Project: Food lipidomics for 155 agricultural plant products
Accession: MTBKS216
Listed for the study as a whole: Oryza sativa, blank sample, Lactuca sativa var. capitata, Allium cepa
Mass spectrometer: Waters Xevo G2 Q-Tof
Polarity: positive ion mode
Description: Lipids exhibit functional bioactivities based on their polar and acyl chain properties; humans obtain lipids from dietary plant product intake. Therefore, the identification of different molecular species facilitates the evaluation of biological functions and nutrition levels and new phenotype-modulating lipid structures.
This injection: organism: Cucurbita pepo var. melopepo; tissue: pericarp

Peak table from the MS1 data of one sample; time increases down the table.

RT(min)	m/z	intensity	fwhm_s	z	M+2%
11.69	573.494	2.7e2	3	-	-
11.69	714.515	2.6e2	3	-	-
11.70	688.483	9.5e2	3	-	-
11.70	207.154	3.3e2	1	-	-
11.70	169.129	3.1e2	2	-	-
11.70	711.478	2.8e2	5	-	-
11.70	427.377	2.8e2	3	-	-
11.71	1023.966	6.2e2	6	-	-
11.71	149.016	5.1e2	2	-	-
11.71	714.500	2.8e2	2	1	-
11.71	199.166	3.5e2	3	-	-
11.71	872.576	2.7e2	2	-	-
11.71	761.620	4.2e2	3	-	-
11.71	167.038	2.8e2	6	-	-
11.71	691.509	2.4e2	2	-	-
11.72	694.441	6.0e2	2	-	-
11.72	756.530	5.0e2	3	-	-
11.72	1022.957	7.2e2	3	-	-
11.72	169.132	2.5e2	4	-	-
11.73	129.103	4.4e2	2	-	-
11.73	139.126	2.6e2	3	-	-
11.74	756.562	2.6e2	3	-	-
11.74	695.457	2.5e2	2	-	-
11.75	241.199	5.6e2	2	-	-
11.75	756.553	3.5e2	2	-	-
11.75	392.289	6.5e2	3	-	-
11.76	149.934	7.1e2	1	-	-
11.76	573.484	2.5e2	2	-	-
11.76	671.467	3.5e2	2	-	-
11.78	215.023	5.3e2	2	-	-
11.78	209.083	3.5e2	3	-	-
11.78	761.609	2.5e2	4	-	-
11.78	171.148	4.4e2	2	-	-
11.78	279.093	2.5e2	2	-	-
11.79	338.345	3.8e2	4	-	-
11.79	993.950	2.6e2	2	-	-
11.80	149.024	1.2e3	6	-	-
11.80	716.518	5.3e2	1	-	-
11.80	871.575	3.6e2	3	-	-
11.80	693.424	6.2e2	2	-	-
11.80	690.499	4.8e2	1	-	-
11.80	689.511	3.2e2	3	-	-
11.81	710.491	4.8e2	3	-	-
11.81	392.281	4.6e2	4	-	-
11.81	717.451	2.8e2	2	-	-
11.81	190.955	5.9e2	1	-	-
11.81	756.546	2.9e2	4	-	-
11.82	690.512	3.9e2	1	-	-
11.82	688.492	9.7e2	2	-	-
11.82	129.103	3.7e2	2	-	-
11.82	1017.850	4.0e2	1	-	-
11.82	992.980	3.4e2	1	-	-
11.83	691.506	2.9e2	3	-	-
11.83	171.152	2.8e2	3	-	-
11.83	279.160	5.3e2	7	-	-
11.84	147.932	1.1e3	6	-	-
11.84	149.029	3.6e2	3	-	-
11.84	761.628	3.3e2	1	1	-
11.84	573.477	3.3e2	4	-	-
11.84	207.161	2.8e2	2	-	-
11.85	712.492	4.1e2	2	-	-
11.85	690.496	3.8e2	2	-	-
11.85	893.533	3.2e2	5	-	-
11.85	712.484	5.8e2	5	-	-
11.85	188.951	4.9e2	3	-	-
11.85	714.507	3.8e2	3	-	-
11.85	693.457	3.5e2	5	-	-
11.86	167.033	1.0e3	3	-	-
11.86	392.290	3.8e2	3	-	-
11.86	761.610	4.0e2	1	-	-
11.87	710.451	4.7e2	2	-	-
11.87	710.493	3.5e2	2	-	-
11.87	1018.855	2.6e2	2	-	-
11.88	688.506	5.0e2	2	-	-
11.88	690.524	2.9e2	2	-	-
11.88	147.934	1.0e3	2	-	-
11.88	693.445	6.5e2	1	-	-
11.88	338.342	3.4e2	3	-	-
11.89	129.101	4.2e2	2	-	-
11.89	756.558	2.9e2	2	-	-
11.89	671.464	2.7e2	4	-	-
11.89	711.465	2.7e2	2	-	-
11.89	209.080	3.3e2	2	-	-
11.90	129.103	5.0e2	2	-	-
11.90	716.530	3.8e2	2	-	-
11.90	209.076	2.8e2	3	-	-
11.90	717.450	2.4e2	1	-	-
11.90	695.462	4.6e2	3	-	-
11.91	872.565	3.5e2	3	-	-
11.91	413.248	3.4e2	2	-	-
11.91	710.474	6.3e2	9	-	-
11.91	207.154	3.0e2	3	-	-
11.91	427.384	2.5e2	4	-	-
11.92	157.137	2.8e2	3	-	-
11.92	690.508	5.4e2	2	-	-
11.92	139.124	2.5e2	3	-	-
11.93	171.153	3.4e2	3	-	-
11.93	241.207	3.7e2	2	-	-
11.93	713.487	2.8e2	2	-	-
11.94	190.958	9.6e2	12	-	-
